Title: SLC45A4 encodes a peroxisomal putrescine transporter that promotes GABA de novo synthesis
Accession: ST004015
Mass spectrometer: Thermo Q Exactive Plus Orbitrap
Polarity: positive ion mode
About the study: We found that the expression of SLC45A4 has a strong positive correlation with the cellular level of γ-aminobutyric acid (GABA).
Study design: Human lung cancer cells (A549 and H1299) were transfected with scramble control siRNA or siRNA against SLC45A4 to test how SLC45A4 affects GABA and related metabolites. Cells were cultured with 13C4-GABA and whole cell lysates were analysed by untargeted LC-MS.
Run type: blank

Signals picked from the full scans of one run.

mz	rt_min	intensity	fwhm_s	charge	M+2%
99.056	1.84	3.0e4	12	-	-
286.200	1.84	2.2e4	2	-	-
84.064	1.84	2.1e4	5	-	-
331.208	1.85	2.6e4	6	-	-
153.091	1.85	2.3e4	3	-	-
420.278	1.86	3.0e4	14	-	-
196.004	1.86	2.4e4	3	-	-
312.252	1.86	2.3e4	3	-	-
197.960	1.87	4.3e4	22	-	-
203.032	1.87	4.2e4	41	-	-
184.889	1.88	3.8e4	27	-	-
286.248	1.88	3.4e4	25	-	-
313.234	1.88	2.5e4	11	-	-
91.055	1.88	2.5e4	4	-	-
145.097	1.89	2.5e4	4	-	-
247.968	1.90	4.9e4	52	-	-
186.112	1.90	2.4e4	3	-	-
161.096	1.90	2.2e4	6	-	-
184.971	1.91	2.1e4	2	-	-
367.237	1.91	5.0e4	33	-	-
135.080	1.91	2.6e4	11	-	-
305.948	1.92	3.1e4	15	-	-
169.122	1.92	2.6e4	3	-	-
341.991	1.93	2.5e4	6	-	-
393.296	1.93	2.4e4	3	-	-
143.081	1.93	2.6e4	8	-	-
249.184	1.93	2.1e4	4	-	-
203.933	1.94	2.4e4	3	-	-
95.086	1.95	2.5e4	4	-	-
122.547	1.95	2.3e4	2	-	-
172.112	1.96	3.0e4	25	-	-
97.076	1.96	2.9e4	14	-	-
156.102	1.96	2.3e4	4	-	-
185.080	1.97	4.3e4	29	-	-
225.196	1.97	3.6e4	225	-	-
287.220	1.97	3.2e4	27	-	-
200.128	1.97	2.8e4	5	-	-
127.123	1.97	2.4e4	4	-	-
151.011	1.97	2.3e4	6	-	-
164.115	1.97	2.3e4	5	-	-
306.299	1.98	2.4e4	12	-	-
123.117	1.98	2.3e4	4	-	-
364.341	1.98	2.3e4	3	-	-
560.191	1.99	4.3e4	12	-	-
257.135	1.99	2.5e4	3	-	-
243.083	2.00	4.7e4	25	-	-
252.143	2.00	3.5e4	15	-	-
285.188	2.01	4.6e4	21	-	-
323.870	2.01	3.9e4	13	-	-
307.247	2.01	3.8e4	14	-	-
133.101	2.01	3.0e4	23	-	-
200.164	2.01	3.4e4	18	-	-
196.118	2.01	3.4e4	82	-	-
162.969	2.01	3.1e4	18	-	-
237.169	2.02	4.7e4	15	-	-
350.325	2.02	3.9e4	16	-	-
257.099	2.02	3.8e4	21	-	-
129.018	2.02	3.5e4	21	-	-
318.190	2.02	3.3e4	11	-	-
284.294	2.02	2.8e4	10	-	-
158.117	2.02	2.5e4	7	-	-
437.345	2.02	5.0e4	17	-	-
247.153	2.03	4.5e4	21	-	-
309.282	2.03	4.1e4	20	-	-
80.050	2.03	3.1e4	24	-	-
374.062	2.03	3.1e4	12	-	-
153.091	2.03	3.1e4	5	-	-
169.122	2.03	3.0e4	6	-	-
236.128	2.03	2.5e4	6	-	-
120.056	2.04	3.3e4	22	-	-
266.159	2.04	2.9e4	3	-	-
203.933	2.04	2.8e4	4	-	-
270.278	2.04	4.6e4	18	-	-
308.206	2.04	4.1e4	25	-	-
323.920	2.04	3.8e4	11	-	-
240.143	2.04	3.6e4	16	-	-
464.372	2.04	3.2e4	16	-	-
384.325	2.04	3.1e4	18	-	-
312.252	2.04	3.1e4	6	-	-
355.259	2.04	2.7e4	6	-	-
280.175	2.05	5.0e4	22	-	-
296.206	2.05	4.9e4	24	-	-
177.148	2.05	4.7e4	11	-	-
209.993	2.05	4.3e4	21	-	-
125.107	2.05	4.3e4	17	-	-
204.102	2.05	4.2e4	15	-	-
267.194	2.05	4.1e4	29	-	-
227.211	2.05	3.8e4	21	-	-
354.284	2.05	3.7e4	14	-	-
408.229	2.05	3.6e4	13	-	-
332.861	2.05	3.2e4	4	-	-
236.200	2.05	3.1e4	5	-	-
460.268	2.05	3.0e4	11	-	-
267.171	2.06	5.1e4	21	-	-
181.133	2.06	5.1e4	16	-	-
205.993	2.06	5.0e4	216	-	-
180.159	2.06	4.9e4	12	-	-
229.068	2.06	4.6e4	18	-	-
324.237	2.06	4.6e4	21	-	-
249.169	2.06	4.6e4	17	-	-
324.201	2.06	4.4e4	23	-	-
464.234	2.06	4.3e4	16	-	-
201.975	2.06	4.3e4	8	-	-
268.930	2.06	4.2e4	13	-	-
168.025	2.06	4.2e4	14	-	-
152.948	2.06	4.0e4	20	-	-
194.153	2.06	4.0e4	25	-	-
250.177	2.06	4.0e4	20	-	-
189.970	2.06	3.8e4	16	-	-
186.148	2.06	3.7e4	31	-	-
268.980	2.06	3.7e4	10	-	-
172.169	2.06	3.6e4	41	-	-
264.180	2.06	3.6e4	10	-	-
532.160	2.06	3.6e4	20	-	-
246.169	2.06	3.5e4	15	-	-
399.177	2.06	3.5e4	14	-	-
202.013	2.06	3.5e4	12	-	-
206.138	2.06	3.3e4	18	-	-
207.124	2.06	3.3e4	8	-	-
185.117	2.06	3.1e4	6	-	-
266.232	2.06	3.1e4	6	-	-
94.045	2.06	3.1e4	4	-	-
141.066	2.06	2.9e4	6	-	-
123.117	2.06	2.8e4	4	-	-
206.941	2.06	2.7e4	3	-	-
183.101	2.06	2.7e4	6	-	-
169.002	2.06	5.2e4	5	-	-
115.075	2.06	4.7e4	21	-	-
165.091	2.06	4.3e4	224	-	-
236.185	2.06	4.2e4	11	-	-
221.138	2.06	3.7e4	14	-	-
171.138	2.06	3.6e4	2	-	-
403.232	2.06	3.6e4	18	-	-
198.148	2.06	3.3e4	19	-	-
352.232	2.06	2.9e4	5	-	-
380.336	2.06	2.8e4	10	-	-
152.128	2.06	2.8e4	2	-	-
491.308	2.07	5.1e4	3	-	-
338.253	2.07	5.0e4	11	-	-
142.976	2.07	4.8e4	12	-	-
223.153	2.07	4.6e4	7	-	-
248.185	2.07	4.3e4	5	-	-
207.969	2.07	4.3e4	3	-	-
142.122	2.07	4.0e4	41	-	-
469.295	2.07	4.0e4	3	-	-
142.086	2.07	4.0e4	8	-	-
181.169	2.07	3.8e4	24	-	-
180.102	2.07	3.8e4	11	-	-
155.106	2.07	3.5e4	19	-	-
289.125	2.07	3.5e4	3	-	-
167.154	2.07	3.4e4	22	-	-
211.023	2.07	3.4e4	13	-	-
372.065	2.07	3.3e4	13	-	-
312.201	2.07	3.3e4	3	-	-
84.064	2.07	3.3e4	31	-	-
220.169	2.07	3.3e4	12	-	-
75.100	2.07	3.2e4	17	-	-
165.102	2.07	3.1e4	8	-	-
358.200	2.07	4.5e4	19	-	-
90.526	2.07	4.4e4	10	-	-
282.190	2.07	4.4e4	15	-	-
266.174	2.07	4.3e4	47	-	-
182.138	2.07	4.3e4	14	-	-
587.365	2.07	4.0e4	2	-	-
332.315	2.07	4.0e4	4	-	-
214.180	2.07	3.8e4	20	-	-
256.263	2.07	3.4e4	5	-	-
225.109	2.07	3.4e4	7	-	-
166.122	2.07	3.4e4	11	-	-
226.164	2.07	3.4e4	4	-	-
224.164	2.07	3.4e4	10	-	-
338.217	2.07	3.0e4	15	-	-
734.567	2.08	5.1e4	4	-	-
168.138	2.08	4.6e4	11	-	-
254.159	2.08	4.5e4	10	-	-
237.196	2.08	4.4e4	14	-	-
140.107	2.08	3.9e4	14	-	-
154.122	2.08	3.5e4	14	-	-
268.175	2.09	4.4e4	11	-	-
296.170	2.09	4.3e4	22	-	-
513.321	2.09	4.2e4	4	-	-
233.069	2.09	4.1e4	3	-	-
214.216	2.09	4.0e4	3	-	-
230.139	2.09	3.7e4	4	-	-
650.437	2.09	3.5e4	2	-	-
330.263	2.09	3.1e4	2	-	-
95.086	2.09	3.1e4	5	-	-
157.170	2.09	4.6e4	7	-	-
344.352	2.09	4.0e4	3	-	-
343.294	2.09	3.9e4	4	-	-
286.201	2.09	3.9e4	15	-	-
242.284	2.09	3.8e4	3	-	-
179.118	2.09	3.2e4	3	-	-
360.362	2.09	3.0e4	2	-	-
120.966	2.09	2.6e4	2	-	-
97.076	2.10	4.2e4	31	-	-
224.212	2.10	4.2e4	3	-	-
270.315	2.10	3.7e4	3	-	-
174.185	2.10	3.7e4	3	-	-
305.158	2.10	3.7e4	2	-	-
183.174	2.10	3.5e4	2	-	-
182.190	2.10	3.4e4	3	-	-
158.117	2.10	3.3e4	16	-	-
476.306	2.10	3.3e4	4	-	-
333.334	2.10	4.7e4	3	-	-
98.060	2.10	4.4e4	7	-	-
535.334	2.10	3.5e4	4	-	-
347.958	2.10	3.1e4	16	-	-
107.070	2.11	3.5e4	28	-	-
177.112	2.11	3.0e4	2	-	-
282.949	2.11	2.7e4	4	-	-
80.050	2.12	2.9e4	59	-	-
112.076	2.12	3.6e4	7	-	-
142.086	2.12	2.6e4	3	-	-
109.101	2.13	2.7e4	5	-	-
198.951	2.13	3.4e4	36	-	-
289.248	2.13	3.3e4	4	-	-
111.055	2.13	2.6e4	4	-	-
179.994	2.14	2.8e4	5	-	-
115.117	2.15	4.4e4	16	-	-
403.232	2.15	2.2e4	7	-	-
356.990	2.15	4.8e4	170	-	-
238.936	2.15	3.5e4	20	-	-
189.052	2.16	4.2e4	7	-	-
237.944	2.16	3.1e4	16	-	-
449.336	2.16	2.3e4	4	-	-
502.973	2.16	3.5e4	22	-	-
83.050	2.16	2.8e4	53	-	-
249.169	2.16	2.6e4	31	-	-
152.948	2.16	2.2e4	2	-	-
105.996	2.17	2.5e4	7	-	-
91.055	2.17	2.4e4	7	-	-
266.196	2.17	2.3e4	2	-	-
114.128	2.18	3.4e4	154	-	-
362.982	2.18	3.0e4	22	-	-
356.940	2.18	2.9e4	28	-	-
145.133	2.18	2.9e4	47	-	-
250.177	2.18	2.9e4	5	-	-
237.169	2.18	2.6e4	5	-	-
82.053	2.18	2.6e4	17	-	-
337.983	2.19	4.1e4	63	-	-
172.112	2.19	2.5e4	14	-	-
226.047	2.19	3.3e4	23	-	-
142.006	2.19	2.9e4	5	-	-
120.966	2.19	2.7e4	4	-	-
141.138	2.19	2.6e4	5	-	-
168.025	2.19	2.4e4	5	-	-
185.117	2.19	2.2e4	3	-	-
203.223	2.20	4.3e4	31	-	-
240.027	2.20	3.7e4	11	-	-
101.079	2.20	3.0e4	44	-	-
227.211	2.20	2.3e4	6	-	-
282.949	2.21	2.8e4	5	-	-
240.143	2.21	2.7e4	9	-	-
200.041	2.21	2.2e4	4	-	-
423.944	2.21	4.0e4	53	-	-
188.175	2.21	3.7e4	67	-	-
101.116	2.21	3.1e4	16	-	-
228.159	2.21	3.0e4	4	-	-
249.001	2.21	2.7e4	17	-	-
183.102	2.21	2.2e4	2	-	-
378.959	2.22	4.8e4	21	-	-
162.969	2.22	2.7e4	13	-	-
422.289	2.22	2.5e4	8	-	-
196.952	2.22	3.6e4	67	-	-
480.978	2.22	3.5e4	61	-	-
317.959	2.22	2.9e4	23	-	-
397.966	2.22	2.8e4	12	-	-
384.325	2.22	2.7e4	3	-	-
222.112	2.22	2.6e4	5	-	-
185.045	2.22	2.1e4	3	-	-
331.001	2.23	2.7e4	11	-	-
112.087	2.23	2.6e4	8	-	-
198.055	2.23	2.3e4	3	-	-
207.027	2.24	2.9e4	18	-	-
266.005	2.24	2.5e4	4	-	-
167.118	2.24	2.3e4	3	-	-
140.107	2.25	2.6e4	4	-	-
266.973	2.25	2.3e4	8	-	-
165.001	2.25	4.0e4	170	-	-
140.999	2.25	2.7e4	9	-	-
95.061	2.25	2.6e4	12	-	-
127.123	2.26	2.6e4	22	-	-
284.206	2.26	2.5e4	4	-	-
181.169	2.26	2.3e4	7	-	-
248.169	2.26	2.1e4	5	-	-
208.024	2.27	3.8e4	177	-	-
316.001	2.27	3.4e4	29	-	-
257.099	2.27	2.3e4	11	-	-
316.226	2.27	2.2e4	7	-	-
111.055	2.27	2.4e4	5	-	-
265.176	2.28	3.6e4	171	-	-
197.008	2.28	2.3e4	4	-	-
281.951	2.28	2.2e4	5	-	-
278.955	2.29	5.0e4	40	-	-
249.205	2.29	2.7e4	17	-	-
164.115	2.29	2.6e4	4	-	-
178.134	2.29	2.1e4	4	-	-
197.157	2.30	2.4e4	5	-	-
228.159	2.30	2.5e4	4	-	-
256.263	2.30	2.4e4	11	-	-
286.200	2.31	2.6e4	4	-	-
210.148	2.31	2.5e4	2	-	-
185.117	2.31	2.2e4	3	-	-
322.005	2.31	4.0e4	178	-	-
245.042	2.31	3.5e4	102	-	-
324.237	2.31	2.8e4	20	-	-
214.179	2.31	2.5e4	9	-	-
222.112	2.31	2.4e4	6	-	-
282.191	2.31	2.3e4	7	-	-
216.027	2.32	3.6e4	117	-	-
184.024	2.32	3.1e4	39	-	-
324.201	2.32	3.0e4	13	-	-
432.387	2.32	2.5e4	13	-	-
449.336	2.32	2.2e4	2	-	-
91.055	2.33	2.9e4	2	-	-
146.081	2.33	2.9e4	33	-	-
280.175	2.33	3.0e4	24	-	-
203.032	2.33	2.5e4	3	-	-
284.206	2.33	2.5e4	2	-	-
237.169	2.33	2.4e4	3	-	-
95.086	2.33	2.2e4	6	-	-
125.107	2.34	3.1e4	89	-	-
240.027	2.34	2.9e4	13	-	-
283.008	2.34	2.8e4	4	-	-
140.999	2.34	2.3e4	1	-	-
144.175	2.34	2.2e4	2	-	-
240.999	2.35	3.7e4	60	-	-
111.117	2.35	2.1e4	3	-	-
167.118	2.36	2.1e4	4	-	-
98.060	2.37	2.2e4	2	-	-
437.345	2.37	2.2e4	4	-	-
204.945	2.38	2.6e4	3	-	-
168.138	2.38	2.3e4	5	-	-
194.153	2.38	2.2e4	5	-	-
281.951	2.38	2.2e4	2	-	-
102.055	2.38	2.5e4	14	-	-
238.179	2.38	2.5e4	15	-	-
182.138	2.38	2.2e4	3	-	-
158.117	2.39	2.8e4	5	-	-
445.383	2.39	2.7e4	25	-	-
134.081	2.40	2.8e4	16	-	-
237.169	2.40	2.6e4	6	-	-
111.055	2.40	2.4e4	8	-	-
301.141	2.40	2.3e4	5	-	-
304.299	2.40	2.2e4	5	-	-
323.189	2.41	2.6e4	9	-	-
252.143	2.42	2.8e4	16	-	-
228.159	2.42	2.7e4	3	-	-
247.153	2.42	2.5e4	9	-	-
156.149	2.42	2.4e4	8	-	-
109.101	2.42	2.2e4	2	-	-
358.011	2.43	3.2e4	62	-	-
186.024	2.43	3.1e4	168	-	-
176.023	2.43	3.0e4	35	-	-
316.226	2.43	2.6e4	25	-	-
372.318	2.43	2.5e4	15	-	-
98.060	2.44	2.7e4	9	-	-
397.966	2.44	2.2e4	3	-	-
142.086	2.44	2.1e4	4	-	-
155.118	2.44	2.7e4	2	-	-
140.999	2.44	2.6e4	6	-	-
177.980	2.44	2.3e4	3	-	-
202.026	2.44	2.3e4	3	-	-
227.211	2.44	2.1e4	4	-	-
116.986	2.45	4.9e4	166	-	-
172.112	2.45	2.8e4	22	-	-
554.904	2.45	2.5e4	4	-	-
286.201	2.45	2.4e4	13	-	-
324.042	2.45	2.2e4	8	-	-
180.159	2.45	2.4e4	11	-	-
141.066	2.45	2.3e4	5	-	-
114.066	2.46	2.2e4	3	-	-
80.989	2.47	2.5e4	25	-	-
403.232	2.47	2.2e4	2	-	-
167.154	2.47	2.1e4	4	-	-
312.362	2.47	2.8e4	16	-	-
422.289	2.47	2.6e4	7	-	-
184.971	2.47	2.5e4	9	-	-
239.926	2.47	2.3e4	5	-	-
237.978	2.48	3.6e4	64	-	-
181.133	2.48	2.5e4	10	-	-
153.091	2.48	2.1e4	4	-	-
341.941	2.49	5.0e4	65	-	-
101.116	2.49	2.6e4	23	-	-
82.053	2.49	2.7e4	5	-	-
457.958	2.49	2.7e4	18	-	-
202.143	2.49	2.5e4	5	-	-
161.096	2.49	2.3e4	4	-	-
181.169	2.50	2.2e4	4	-	-
323.189	2.50	3.0e4	6	-	-
172.169	2.50	2.5e4	3	-	-
188.092	2.50	2.1e4	3	-	-
162.005	2.51	2.8e4	25	-	-
184.096	2.51	2.3e4	3	-	-
420.318	2.52	2.2e4	7	-	-
189.018	2.52	4.4e4	172	-	-
186.148	2.52	2.9e4	11	-	-
91.055	2.52	2.4e4	10	-	-
408.285	2.52	2.1e4	3	-	-
